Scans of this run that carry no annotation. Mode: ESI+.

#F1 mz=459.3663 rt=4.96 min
105.067=9.19 121.104=13.67 133.098=15.19 135.115=8.95 145.102=15.11 147.117=18.49 149.094=12.77 149.133=10.50 161.133=14.04 163.145=8.07 165.094=11.57 173.134=9.86 175.150=15.15 177.164=100.00 178.164=11.85 179.144=8.43 187.150=21.79 189.165=31.01 191.144=9.38 191.174=8.87 193.155=8.67 195.005=22.42 201.165=21.55 203.181=11.89 205.159=9.74 206.161=9.46 219.175=16.94 247.168=18.09 255.215=9.86 299.257=43.19 308.947=14.99 395.330=20.59 401.209=9.22 413.339=11.29 419.220=63.82 435.171=11.13

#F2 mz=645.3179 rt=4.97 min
112.110=3.85 121.042=3.81 145.100=3.48 153.061=3.39 162.112=3.81 184.082=3.39 220.065=3.23 227.067=4.32 313.165=3.35 333.204=16.67 334.143=100.00 335.139=12.49 335.215=7.67 336.143=3.73 337.072=3.65 337.233=14.92 609.311=3.39 642.422=3.44 643.324=3.65 643.430=3.85

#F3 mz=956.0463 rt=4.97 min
110.069=2.78 141.053=3.02 155.072=4.04 271.982=2.49 299.261=8.55 300.263=3.02 334.141=100.00 335.145=18.51 336.147=3.40 343.137=3.34 371.146=10.63 419.209=4.45 422.268=6.12 440.273=10.71 441.270=4.01 456.221=2.49 462.229=3.86 462.264=5.44 463.265=2.87 481.294=2.78 484.242=4.95 487.339=4.28 488.353=2.58 496.198=2.60 501.362=3.51 515.325=2.81 521.293=2.81 540.301=3.02 592.325=2.66 609.322=3.07 643.997=4.36 817.491=2.90 952.993=7.55 953.506=7.53 954.010=3.31 954.521=2.93

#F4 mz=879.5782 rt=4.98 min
155.010=3.53 216.063=5.64 268.263=6.35 299.258=100.00 300.261=19.57 301.263=2.33 379.225=8.32 380.226=2.41 422.266=23.22 423.270=5.10 440.277=65.23 441.280=14.90 442.284=2.48

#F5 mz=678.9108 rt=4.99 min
102.052=5.27 106.052=5.15 129.102=7.22 180.078=7.40 181.099=6.15 216.059=6.21 228.144=5.62 228.981=6.63 299.256=100.00 300.263=35.62 308.942=10.83 333.989=6.87 348.151=5.80 349.154=5.44 364.970=8.58 365.143=16.04 365.198=5.33 379.224=4.97 399.340=5.50 419.227=8.04 435.183=18.87 440.263=6.51 440.295=7.87 441.271=5.21 453.194=22.67 496.230=5.21 515.144=16.33 518.349=6.27 533.153=6.68 540.173=10.36 558.197=11.90 571.175=29.88 572.177=6.33 573.181=6.09 589.187=9.00 612.212=5.86

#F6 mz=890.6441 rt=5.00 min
120.082=4.22 155.066=4.17 216.061=4.68 268.263=12.65 299.257=100.00 300.257=14.94 312.164=4.54 345.170=4.49 379.209=6.14 419.216=8.62 422.270=22.36 440.275=74.07 441.280=18.65 455.318=5.91 457.319=3.76 459.333=4.03 462.262=18.97 463.275=4.13 496.233=3.80 501.351=4.81 561.333=4.72 577.362=5.50

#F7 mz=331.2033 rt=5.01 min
149.057=8.50 157.064=6.57 163.074=4.49 165.091=7.73 169.061=5.22 169.102=5.35 173.060=23.75 183.081=6.94 185.099=7.88 187.072=7.44 189.090=4.64 191.106=20.57 197.098=30.05 197.130=6.10 200.083=5.78 203.108=9.00 205.123=11.04 211.113=8.05 215.107=100.00 216.112=18.21 217.122=9.42 225.127=35.72 226.129=5.40 229.122=15.78 239.178=4.88 242.129=7.87 243.105=5.27 243.138=22.39 244.141=8.64 245.154=6.06 267.175=34.01 268.176=8.78 271.172=3.79 285.186=40.43 286.188=9.16 313.180=5.33

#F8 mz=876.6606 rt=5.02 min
155.071=4.53 167.142=2.97 173.082=2.97 198.052=3.20 227.179=5.26 268.269=5.52 281.162=3.50 285.187=3.66 299.259=100.00 300.263=12.34 302.143=3.39 331.198=5.52 333.199=3.20 379.217=5.03 401.187=4.76 401.321=3.09 422.262=21.75 440.188=3.05 440.276=32.79 441.279=14.37 444.269=3.50 462.270=3.16 543.310=6.06 543.353=4.08 545.341=3.81 547.288=2.93 547.360=5.79 563.342=6.93

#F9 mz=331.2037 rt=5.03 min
149.059=7.30 165.090=5.93 169.065=3.71 169.100=7.15 173.059=21.77 175.075=3.89 183.081=8.27 185.096=4.79 187.074=6.78 191.107=29.10 192.109=3.66 197.096=25.12 199.112=4.25 200.084=7.45 201.089=4.49 203.106=9.18 205.123=10.19 211.111=6.57 215.107=100.00 216.110=14.01 217.122=12.49 225.127=35.84 226.131=4.48 229.122=20.98 239.180=4.09 242.130=5.74 243.138=23.02 244.142=4.34 245.153=6.15 257.190=3.79 267.174=32.13 268.178=8.63 271.168=4.45 285.185=44.26 286.187=8.15 313.180=4.66

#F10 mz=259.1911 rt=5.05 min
107.072=8.53 122.095=15.83 134.096=24.79 135.103=9.26 136.112=5.17 138.091=5.12 170.093=6.36 172.112=7.17 185.116=10.86 186.081=10.02 186.126=6.39 187.121=15.45 188.107=23.74 189.112=4.93 198.088=10.58 199.087=7.12 199.140=5.17 200.093=9.28 200.137=6.30 201.102=7.01 201.142=10.07 202.119=5.39 202.146=6.15 213.105=10.15 214.110=4.87 215.117=100.00 216.122=11.45 226.119=5.04 226.144=5.09 228.124=11.37 229.132=46.61 230.141=43.58 231.146=8.91 242.153=13.51 243.149=8.66 244.154=7.90

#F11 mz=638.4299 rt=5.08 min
86.098=5.87 134.058=63.92 135.063=13.94 147.117=5.58 152.069=100.00 153.080=12.04 159.113=6.17 171.122=8.07 175.152=12.63 180.095=7.35 187.148=8.66 205.156=9.78 213.122=6.11 227.070=7.71 231.136=13.70 241.161=4.80 249.148=7.00 263.121=5.51 281.190=4.75 285.183=4.75 294.302=5.04 312.160=5.51 334.195=4.75 350.147=4.92 411.277=5.69 433.317=5.69 451.317=4.86 452.343=4.80 469.336=18.15 470.326=5.93 602.017=8.60

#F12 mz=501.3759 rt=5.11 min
177.166=16.22 183.119=17.67 185.080=14.03 187.066=14.76 187.148=18.94 204.125=14.21 208.066=15.49 209.141=15.67 213.164=17.13 228.133=14.03 255.188=14.39 285.187=15.49 299.202=14.94 337.268=35.53 366.050=14.21 374.186=26.23 441.296=14.76 459.334=17.49 485.361=37.34 499.291=21.67 499.339=100.00

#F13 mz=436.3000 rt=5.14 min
81.070=3.17 95.086=3.17 98.984=6.93 105.070=4.52 109.104=2.13 110.098=4.70 121.099=2.81 122.096=4.20 133.100=2.57 135.115=2.87 136.116=2.27 142.026=3.58 149.132=2.19 151.148=2.37 155.011=5.91 177.124=2.15 185.135=3.74 199.151=2.77 227.178=2.69 255.209=2.83 264.270=100.00 265.273=19.19 282.281=35.57 283.282=5.48 284.283=2.55 362.247=9.55 363.249=4.22 418.274=5.67

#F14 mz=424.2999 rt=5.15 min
94.076=2.70 98.982=6.05 105.066=4.07 107.082=4.96 108.045=3.52 109.099=3.83 121.104=3.11 126.055=2.73 126.092=3.11 130.086=2.73 133.101=4.07 135.117=3.01 147.117=2.84 151.084=3.08 155.008=9.67 159.114=4.34 165.090=5.74 175.151=6.60 191.103=5.06 201.161=3.56 214.140=2.87 217.207=2.84 252.269=100.00 253.275=21.91 266.288=6.05 270.278=24.44 271.279=3.56 285.212=3.59 322.275=3.18 322.313=14.93 337.213=3.73 339.224=3.08 355.291=4.68 367.332=3.76 397.983=2.80 406.272=5.09

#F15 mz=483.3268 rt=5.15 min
107.082=6.25 109.103=7.79 123.116=6.33 147.113=9.25 149.099=17.61 151.075=28.23 159.123=8.36 161.136=8.20 165.088=30.68 166.092=17.69 191.109=14.85 233.146=7.39 251.093=7.79 283.248=7.55 333.243=100.00 334.233=10.55 337.268=12.66 437.158=6.33 481.286=7.95

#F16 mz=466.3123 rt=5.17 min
95.085=3.76 97.097=2.90 109.098=3.41 111.114=3.34 119.088=2.71 121.104=4.18 123.113=3.11 135.116=5.94 139.111=3.32 145.103=3.48 149.101=4.86 149.132=7.03 151.076=56.15 152.078=7.13 155.008=6.31 159.119=3.78 163.144=5.98 165.088=3.71 173.129=2.85 177.091=9.20 187.148=4.79 191.105=15.44 192.109=3.60 201.169=4.60 205.123=12.13 211.153=3.78 219.138=5.49 233.158=3.64 247.242=3.08 251.247=4.09 294.281=9.42 295.283=3.62 325.273=100.00 326.279=25.12 327.279=4.56 430.306=2.76

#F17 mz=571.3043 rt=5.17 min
89.061=3.16 103.055=3.60 107.085=3.01 112.073=10.58 135.044=9.04 143.048=4.08 150.090=3.93 151.097=3.49 155.074=4.34 161.092=3.23 167.125=3.60 171.050=3.01 173.060=5.26 201.055=89.01 202.058=11.65 203.065=4.63 228.972=6.29 286.144=100.00 287.147=19.74 288.144=3.53 288.196=3.38 293.058=3.05 314.272=3.64 342.182=2.90 401.138=3.23 404.192=3.20 473.201=8.82 474.203=3.97 505.290=2.87 525.331=2.98 555.308=2.98 569.384=3.20

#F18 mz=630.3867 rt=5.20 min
98.985=11.02 111.077=4.39 119.082=6.35 141.052=4.67 144.068=4.72 155.009=75.68 162.075=100.00 163.082=7.20 173.022=16.26 180.101=5.00 211.044=4.89 227.059=4.89 229.049=27.10 279.255=4.56 281.134=5.74 316.179=4.44 360.072=4.33 444.230=5.79 501.355=4.33 515.275=7.82 517.297=6.58 547.301=5.79 548.167=4.33 564.261=4.89

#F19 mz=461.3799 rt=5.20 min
95.087=8.30 105.072=4.46 107.083=7.32 109.099=11.44 119.081=7.18 121.102=5.72 123.114=7.22 133.102=6.80 135.121=16.52 137.096=8.30 144.087=4.17 145.095=6.62 149.097=14.26 150.136=4.60 151.074=4.79 161.133=7.22 165.091=100.00 166.093=15.38 173.128=7.83 175.114=7.51 177.092=10.55 179.070=9.85 187.151=4.17 189.169=5.02 191.108=9.43 203.107=9.80 203.180=7.55 204.173=4.50 205.120=12.05 208.102=4.41 215.163=4.83 221.188=6.14 229.172=4.55 245.230=5.07 425.342=4.64 459.353=6.76

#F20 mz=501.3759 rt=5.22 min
95.084=14.41 107.085=17.28 187.033=17.73 201.165=13.07 203.180=23.88 207.125=12.91 270.178=12.01 313.271=11.71 337.270=38.60 338.282=19.08 361.267=20.43 409.208=14.12 458.327=13.97 498.363=14.57 499.337=100.00

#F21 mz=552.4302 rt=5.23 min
111.117=4.63 143.089=5.79 151.074=8.01 165.090=62.16 166.097=6.79 167.070=23.02 175.078=7.07 175.112=3.88 177.096=4.88 189.095=6.51 191.109=4.52 197.065=3.66 203.103=12.19 205.119=7.62 209.062=4.60 211.046=4.63 217.121=5.21 231.135=3.55 233.150=3.55 252.101=3.91 300.171=3.93 411.323=4.71 423.324=5.29 425.337=5.32 427.355=3.77 442.372=17.96 443.368=10.03 457.307=12.72 516.305=6.12 516.386=100.00 517.389=33.64 518.310=4.29 518.388=6.43 534.357=6.57 534.398=21.45 535.396=7.98

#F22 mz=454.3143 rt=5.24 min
97.101=5.26 98.104=6.69 98.984=35.13 109.101=10.21 121.101=4.99 125.060=3.83 135.117=8.20 137.130=3.83 145.102=8.28 149.096=8.90 149.130=9.59 155.009=100.00 156.011=4.37 159.115=4.02 161.133=5.92 165.092=4.64 173.021=5.80 175.146=8.97 185.136=6.62 187.146=27.27 189.165=10.56 191.142=5.96 191.177=9.52 201.163=19.35 203.184=6.62 205.157=13.81 213.158=4.18 217.195=4.29 219.174=8.44 229.050=9.09 231.035=4.18 233.153=4.80 313.274=33.54 314.278=5.03 379.190=3.87 409.354=4.84

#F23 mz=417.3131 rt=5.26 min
95.084=3.75 97.101=7.98 105.070=5.97 106.049=54.35 109.100=5.24 111.116=5.37 116.034=32.86 121.101=9.45 123.116=3.64 125.100=5.90 135.114=10.13 137.134=4.87 139.113=5.75 143.045=5.83 145.060=100.00 146.062=5.57 147.116=4.21 149.133=6.25 161.134=5.62 163.070=11.99 163.145=5.31 173.132=6.60 187.071=3.79 215.180=6.99 219.214=14.04 237.222=73.14 238.224=9.74 238.253=6.51 255.209=6.23 266.248=34.86 267.253=6.40 273.220=6.23 312.256=5.90 381.276=10.28 399.284=4.23 399.333=4.17

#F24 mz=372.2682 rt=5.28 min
92.051=6.16 103.054=13.06 107.048=7.49 110.100=6.43 121.100=10.20 123.042=100.00 124.045=7.38 129.071=10.78 131.048=54.05 133.062=10.78 133.101=6.43 135.115=8.76 136.070=6.59 137.022=29.69 137.058=8.39 143.082=7.65 145.065=16.09 147.041=7.12 149.060=32.45 149.096=14.55 150.065=8.39 157.065=7.75 161.056=9.24 163.076=14.71 171.078=9.56 171.113=8.07 173.056=13.70 173.130=6.85 175.077=27.66 198.132=6.11 199.109=8.87 240.266=15.03 250.217=12.37 299.164=7.38 311.938=9.34 370.244=7.22

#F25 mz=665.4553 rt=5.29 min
123.114=6.01 129.102=87.01 130.100=6.23 137.133=12.18 151.082=9.75 153.105=17.68 154.101=5.04 161.037=10.94 167.088=5.27 167.122=10.08 171.113=100.00 172.118=10.42 185.129=18.25 187.047=6.01 188.037=7.08 205.061=15.47 206.071=5.89 210.124=26.29 223.076=83.50 224.078=6.68 226.150=7.42 236.139=10.31 244.166=12.70 254.151=28.91 255.151=6.74 272.129=12.70 272.162=46.24 273.160=5.89 283.179=5.15 375.172=17.57 376.166=9.63 393.179=44.07 394.168=8.78 563.277=5.21 622.036=12.46 623.030=6.40

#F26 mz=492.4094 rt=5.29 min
79.052=2.61 104.106=100.00 105.113=5.08 111.079=2.44 130.093=2.64 132.101=26.02 145.102=2.10 149.097=2.15 151.075=3.77 155.011=3.57 161.121=2.61 165.092=20.14 173.138=2.39 179.071=10.91 180.103=2.84 189.163=2.37 203.143=2.81 213.140=2.44 217.161=3.59 261.266=2.04 297.145=2.53 419.167=2.13 489.352=2.24

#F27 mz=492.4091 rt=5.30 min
104.107=100.00 105.108=2.66 109.099=3.78 132.100=19.17 133.105=2.22 149.094=2.41 149.134=2.03 165.093=15.34 179.065=4.13 233.154=2.55 263.238=2.18 287.241=2.14 331.224=2.03 437.188=3.15

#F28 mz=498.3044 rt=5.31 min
88.037=3.31 98.984=10.36 109.101=6.76 110.071=3.31 123.116=2.98 147.116=3.54 150.097=2.69 155.009=19.80 165.089=12.68 171.149=3.51 173.020=9.30 173.123=2.71 177.094=3.13 179.069=2.51 184.072=2.54 191.105=2.80 198.973=6.96 200.070=2.45 205.121=2.69 216.991=2.89 239.239=7.50 240.239=3.54 257.244=2.74 313.230=2.42 313.272=100.00 314.277=15.82 325.273=8.11 326.268=15.28 327.259=2.95 327.291=2.33 331.226=2.69 337.271=17.09 393.239=4.49 407.195=3.87 495.333=3.16 496.308=2.60

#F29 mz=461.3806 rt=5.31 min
93.073=6.35 111.047=4.89 121.104=9.12 123.117=8.09 136.073=6.35 137.085=4.83 139.110=9.23 149.097=15.64 149.142=5.00 151.073=5.05 156.105=4.24 159.112=7.44 161.132=11.94 165.092=100.00 166.096=15.42 178.131=4.94 187.148=5.32 189.120=5.54 201.163=5.16 203.181=5.86 205.123=12.49 206.130=4.67 209.128=4.89 273.226=6.41 357.276=5.27 385.285=9.50 386.316=4.56 410.304=9.06 411.308=5.59 425.320=5.10 443.354=6.95 459.348=12.49

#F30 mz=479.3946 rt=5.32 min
95.086=4.75 99.079=4.01 109.102=4.65 111.077=4.11 123.117=4.35 135.113=7.08 137.097=6.77 149.091=8.29 150.095=5.12 151.074=5.06 159.081=4.18 161.132=5.93 163.146=4.25 164.081=3.61 165.091=100.00 166.097=8.60 175.110=4.05 176.993=13.85 189.125=5.56 190.093=4.48 195.001=5.60 203.106=11.80 205.121=29.57 227.057=3.95 243.137=5.16 251.033=9.20 291.263=4.45 306.279=3.84 308.296=8.80 313.275=7.59 338.279=4.92 356.242=3.98 369.279=3.88 443.363=3.71 460.364=4.55 477.267=5.40

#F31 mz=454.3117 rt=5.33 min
95.084=5.47 98.982=6.35 109.100=5.24 123.115=2.21 135.080=2.13 155.009=18.46 175.110=2.56 239.236=4.86 257.246=10.12 282.276=9.50 313.271=100.00 314.275=20.41

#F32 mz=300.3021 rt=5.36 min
108.086=7.60 128.104=3.89 177.162=4.82 213.956=4.24 238.258=5.09 241.084=3.57 254.284=23.63 255.287=3.80 266.284=5.54 282.278=100.00 283.284=17.38 284.295=16.36

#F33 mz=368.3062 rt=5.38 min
91.056=6.12 103.053=5.29 110.070=7.35 114.065=6.53 115.050=12.23 119.085=5.70 124.105=6.05 184.951=9.00 186.948=5.77 226.255=100.00 227.252=8.04 254.250=11.41 291.133=7.01 309.140=5.70 310.274=5.70 322.292=19.59 339.228=12.16 341.290=5.64

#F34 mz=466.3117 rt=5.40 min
95.085=2.91 97.100=3.34 109.099=2.73 121.101=2.88 135.115=2.29 149.134=3.55 151.074=17.52 152.076=2.82 155.011=5.99 191.107=10.93 205.125=3.16 233.228=2.49 251.239=2.69 275.156=7.37 294.277=19.56 295.284=5.64 325.219=2.32 325.274=100.00 326.277=20.17

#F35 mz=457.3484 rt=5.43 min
98.984=36.57 109.097=7.57 119.082=7.02 121.100=8.36 123.119=8.64 133.100=7.30 147.117=11.82 149.092=12.05 149.135=8.45 155.009=74.22 159.119=6.23 161.132=13.62 165.092=8.40 173.022=9.19 173.128=11.36 175.147=10.63 185.131=7.90 187.148=17.27 189.127=8.73 189.165=6.84 193.162=9.42 199.146=14.27 201.164=9.38 203.143=8.08 203.178=9.38 205.119=7.67 207.173=9.38 211.145=6.37 213.164=5.54 233.154=7.30 245.151=7.07 253.192=5.54 282.279=14.55 313.272=100.00 314.280=38.53 411.326=5.40

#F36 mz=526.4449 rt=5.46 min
109.103=5.76 114.089=17.04 130.085=44.92 135.117=7.32 151.075=7.74 157.099=4.59 165.090=6.82 178.088=3.91 179.035=5.43 180.099=4.59 190.958=3.70 198.977=4.04 203.143=3.62 256.263=4.42 265.253=3.62 288.190=3.74 321.324=5.93 322.310=83.01 323.281=5.34 323.317=23.97 339.288=5.68 340.297=5.09 348.327=6.44 352.287=3.62 366.300=4.92 367.332=19.81 368.323=3.87 385.235=3.70 385.342=100.00 386.350=32.47 393.343=5.64 395.327=4.84 449.199=4.38 484.405=5.39 508.413=4.50 524.356=3.70

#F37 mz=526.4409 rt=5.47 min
84.079=8.52 114.091=34.55 119.082=4.28 124.086=3.90 130.085=62.11 131.086=5.67 142.938=3.86 149.131=3.65 151.061=4.70 159.118=4.20 179.037=6.13 189.128=5.37 192.103=4.37 252.133=5.50 257.266=6.00 263.152=4.11 294.279=4.53 321.323=4.53 322.269=7.81 322.310=77.39 323.313=14.03 324.318=11.21 339.290=11.17 340.307=4.16 348.328=5.21 364.334=3.82 367.330=19.86 368.336=4.95 385.345=100.00 386.347=27.47 387.350=11.21 395.324=4.91 411.354=4.74 485.408=7.98 508.409=6.38 509.406=5.25

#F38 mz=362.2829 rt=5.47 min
86.095=37.44 107.049=38.53 112.076=11.26 123.042=100.00 147.083=13.56 161.056=10.99 184.076=11.26 213.091=14.11 252.244=13.43 339.223=22.93

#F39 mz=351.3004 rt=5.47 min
98.971=66.65 109.100=50.00 117.971=33.72 123.123=38.38 134.995=35.67 158.997=100.00 177.007=87.21 247.938=34.11 254.126=34.11 271.135=31.01 309.285=92.24 311.954=38.77 333.235=31.40 347.151=29.83

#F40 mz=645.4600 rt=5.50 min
203.052=100.00 204.059=9.84 465.306=2.31 465.369=42.53 466.374=11.73 467.380=2.08 622.030=3.60

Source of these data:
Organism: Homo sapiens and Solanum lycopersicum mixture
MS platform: maXis
Study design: Benchmark dataset of defined mixtures of four extracts (NIST human serum, two human fecal samples, tomato seedling) at different ratios, run in triplicate. Three chromatographic conditions were run on a qTOF to test ordination methods.
Preparation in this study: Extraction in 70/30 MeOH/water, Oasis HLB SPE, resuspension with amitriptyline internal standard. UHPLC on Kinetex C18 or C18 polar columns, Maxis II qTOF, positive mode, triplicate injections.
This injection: material: mixture of human serum (NIST SRM 1950), human fecal extracts and tomato seedling extract; extract: 70/30 methanol/water, SPE Oasis HLB; serum percent: 0
Project: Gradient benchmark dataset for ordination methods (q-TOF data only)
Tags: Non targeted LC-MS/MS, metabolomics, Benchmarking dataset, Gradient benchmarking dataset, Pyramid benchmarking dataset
